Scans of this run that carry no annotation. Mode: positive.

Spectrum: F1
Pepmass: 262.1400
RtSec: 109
MZ: [126.0551, 168.0658, 192.1015, 198.1280, 202.1231, 212.0922, 215.9847, 216.1021, 216.1387, 220.1183, 244.0973, 244.1342]
RelativeIntensity: [92, 36, 64, 40, 31, 89, 34, 44, 32, 29, 34, 100]

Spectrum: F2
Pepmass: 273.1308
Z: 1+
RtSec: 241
MZ: [81.0336, 81.0701, 83.0493, 84.0808, 86.0965, 93.0698, 107.0855, 109.0648, 111.0442, 113.0599, 159.1173, 173.0786, 177.0910, 273.1306]
RelativeIntensity: [1, 2, 2, 1, 1, 1, 1, 1, 1, 2, 1, 1, 1, 100]

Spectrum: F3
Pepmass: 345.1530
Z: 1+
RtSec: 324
MZ: [81.0701, 93.0702, 95.0858, 107.0856, 109.0651, 146.0823, 149.0969, 163.0762, 185.0964, 189.0917, 299.1644, 310.1360, 327.1651, 345.1514]
RelativeIntensity: [7, 7, 7, 9, 10, 7, 6, 6, 7, 8, 7, 9, 9, 100]

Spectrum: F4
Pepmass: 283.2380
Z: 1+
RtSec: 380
MZ: [93.0700, 107.0857, 119.0859, 145.1015, 177.0912, 187.1120, 191.1068, 205.0862, 205.1229, 219.1385, 233.1175, 251.1284, 265.1424, 283.2382]
RelativeIntensity: [5, 6, 5, 5, 6, 5, 6, 4, 7, 5, 6, 5, 5, 100]

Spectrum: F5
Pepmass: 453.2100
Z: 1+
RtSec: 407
MZ: [93.0700, 95.0493, 105.0700, 107.0858, 109.0654, 121.0651, 123.0805, 133.1014, 145.1016, 157.1016, 161.0963, 266.1759, 394.0884, 418.1961]
RelativeIntensity: [52, 53, 48, 49, 60, 51, 57, 56, 52, 47, 49, 67, 100, 51]

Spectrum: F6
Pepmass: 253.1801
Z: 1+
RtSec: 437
MZ: [105.0700, 107.0857, 119.0858, 121.1014, 123.0806, 133.1014, 137.0965, 147.1171, 175.1121, 193.1228, 221.1185, 221.1539, 235.1333, 253.1785]
RelativeIntensity: [14, 16, 16, 13, 13, 17, 14, 18, 16, 15, 13, 21, 22, 100]

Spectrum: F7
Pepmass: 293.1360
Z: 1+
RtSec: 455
MZ: [81.0701, 109.0648, 145.1012, 159.1170, 173.0964, 187.1119, 195.0915, 201.1277, 215.1071, 215.1431, 233.1171, 275.1281, 275.1642, 293.1383]
RelativeIntensity: [7, 6, 7, 9, 8, 7, 12, 6, 9, 7, 8, 7, 10, 100]

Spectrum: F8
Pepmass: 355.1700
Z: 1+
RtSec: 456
MZ: [93.0699, 95.0855, 107.0856, 109.0649, 109.1014, 119.0857, 121.1014, 123.0804, 135.0807, 145.1016, 217.1227, 295.1509, 337.2378, 355.1738]
RelativeIntensity: [11, 16, 13, 10, 15, 14, 14, 14, 10, 10, 12, 11, 20, 100]

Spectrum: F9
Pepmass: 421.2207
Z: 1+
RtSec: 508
MZ: [81.0701, 93.0701, 95.0857, 99.0444, 105.0698, 107.0857, 109.0648, 119.0854, 121.1013, 133.1015, 149.0966, 159.1173, 219.1873, 421.2187]
RelativeIntensity: [14, 11, 12, 15, 12, 12, 10, 10, 13, 12, 10, 11, 17, 100]

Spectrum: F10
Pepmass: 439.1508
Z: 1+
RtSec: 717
MZ: [371.1633]
RelativeIntensity: [100]

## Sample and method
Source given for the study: environmental samples
MS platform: Q Exactive
Sample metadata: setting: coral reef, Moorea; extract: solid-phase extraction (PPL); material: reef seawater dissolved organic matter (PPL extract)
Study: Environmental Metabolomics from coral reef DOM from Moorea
